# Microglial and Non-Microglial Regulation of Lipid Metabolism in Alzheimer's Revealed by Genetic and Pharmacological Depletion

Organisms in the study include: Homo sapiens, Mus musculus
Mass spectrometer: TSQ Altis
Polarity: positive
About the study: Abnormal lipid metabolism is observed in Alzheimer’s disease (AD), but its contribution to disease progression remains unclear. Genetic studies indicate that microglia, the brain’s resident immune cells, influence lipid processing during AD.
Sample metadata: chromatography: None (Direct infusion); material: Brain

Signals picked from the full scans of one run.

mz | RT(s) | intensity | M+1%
908.0 | 46 | 4.1e5 | -
914.1 | 46 | 4.0e5 | -
579.1 | 46 | 3.8e5 | -
854.2 | 46 | 4.9e5 | -
569.1 | 46 | 4.5e5 | -
853.1 | 46 | 4.4e5 | -
877.4 | 46 | 4.1e5 | -
867.9 | 46 | 3.9e5 | -
846.4 | 47 | 6.8e5 | -
826.4 | 47 | 6.1e5 | -
896.1 | 47 | 5.7e5 | -
955.3 | 47 | 5.2e5 | -
900.4 | 47 | 5.0e5 | -
981.5 | 47 | 4.9e5 | -
592.8 | 47 | 4.8e5 | -
929.4 | 47 | 4.8e5 | -
860.4 | 47 | 4.7e5 | -
883.7 | 47 | 4.7e5 | -
529.6 | 47 | 4.6e5 | -
980.2 | 47 | 4.5e5 | -
976.4 | 47 | 4.5e5 | 81
884.5 | 47 | 4.5e5 | -
791.7 | 47 | 4.4e5 | -
947.7 | 47 | 4.2e5 | -
933.4 | 47 | 4.1e5 | -
990.2 | 47 | 4.1e5 | 95
545.3 | 47 | 4.0e5 | -
937.5 | 47 | 4.0e5 | -
959.3 | 47 | 4.0e5 | -
635.3 | 47 | 3.9e5 | -
569.6 | 47 | 4.6e5 | -
542.7 | 47 | 4.0e5 | -
882.1 | 50 | 4.7e5 | -
845.4 | 50 | 4.0e5 | -
719.0 | 50 | 3.9e5 | -
915.7 | 50 | 3.9e5 | -
586.7 | 50 | 4.3e5 | -
604.4 | 50 | 3.8e5 | -
878.4 | 51 | 4.3e5 | -
508.3 | 51 | 3.9e5 | -
852.6 | 51 | 5.2e5 | -
894.0 | 51 | 4.3e5 | -
951.3 | 52 | 5.0e5 | -
554.4 | 52 | 4.8e5 | -
594.6 | 52 | 4.2e5 | -
970.4 | 52 | 4.0e5 | -
897.6 | 52 | 4.0e5 | -
940.3 | 52 | 3.9e5 | -
875.1 | 52 | 3.8e5 | -
840.6 | 52 | 4.9e5 | -
670.0 | 52 | 4.0e5 | -
643.4 | 52 | 3.9e5 | -
932.1 | 52 | 3.9e5 | -
867.4 | 53 | 5.4e5 | -
930.7 | 53 | 4.0e5 | -
633.7 | 53 | 4.0e5 | -
886.4 | 53 | 4.0e5 | -
903.4 | 53 | 3.9e5 | -
585.7 | 53 | 4.2e5 | -
937.3 | 53 | 4.1e5 | -
979.8 | 53 | 3.9e5 | -
968.4 | 53 | 3.9e5 | -
919.5 | 53 | 3.8e5 | -
881.4 | 54 | 4.4e5 | -
515.3 | 54 | 4.3e5 | -
856.4 | 54 | 4.2e5 | 65
951.7 | 54 | 4.1e5 | -
606.4 | 54 | 4.1e5 | -
888.8 | 54 | 4.0e5 | -
509.2 | 54 | 9.0e5 | -
571.5 | 54 | 5.6e5 | -
576.7 | 54 | 4.9e5 | -
895.4 | 54 | 4.7e5 | -
507.2 | 54 | 4.6e5 | -
888.3 | 54 | 4.4e5 | -
721.9 | 54 | 4.3e5 | -
592.4 | 54 | 4.2e5 | -
972.3 | 54 | 4.2e5 | -
989.2 | 54 | 4.1e5 | 98
996.5 | 54 | 4.1e5 | 89
560.6 | 54 | 4.0e5 | -
537.4 | 55 | 6.5e5 | -
866.7 | 55 | 5.4e5 | -
724.1 | 55 | 5.3e5 | -
892.4 | 55 | 5.3e5 | -
574.9 | 55 | 4.8e5 | -
670.4 | 55 | 4.7e5 | -
941.4 | 55 | 4.5e5 | -
952.6 | 55 | 4.3e5 | -
656.2 | 55 | 3.9e5 | -
804.1 | 55 | 5.8e5 | -
763.8 | 55 | 4.7e5 | -
938.0 | 55 | 4.3e5 | -
543.2 | 55 | 4.3e5 | -
869.7 | 55 | 4.2e5 | -
949.3 | 55 | 4.1e5 | -
842.5 | 56 | 6.5e5 | -
978.3 | 56 | 4.9e5 | -
549.1 | 56 | 4.6e5 | -
943.4 | 56 | 4.2e5 | -
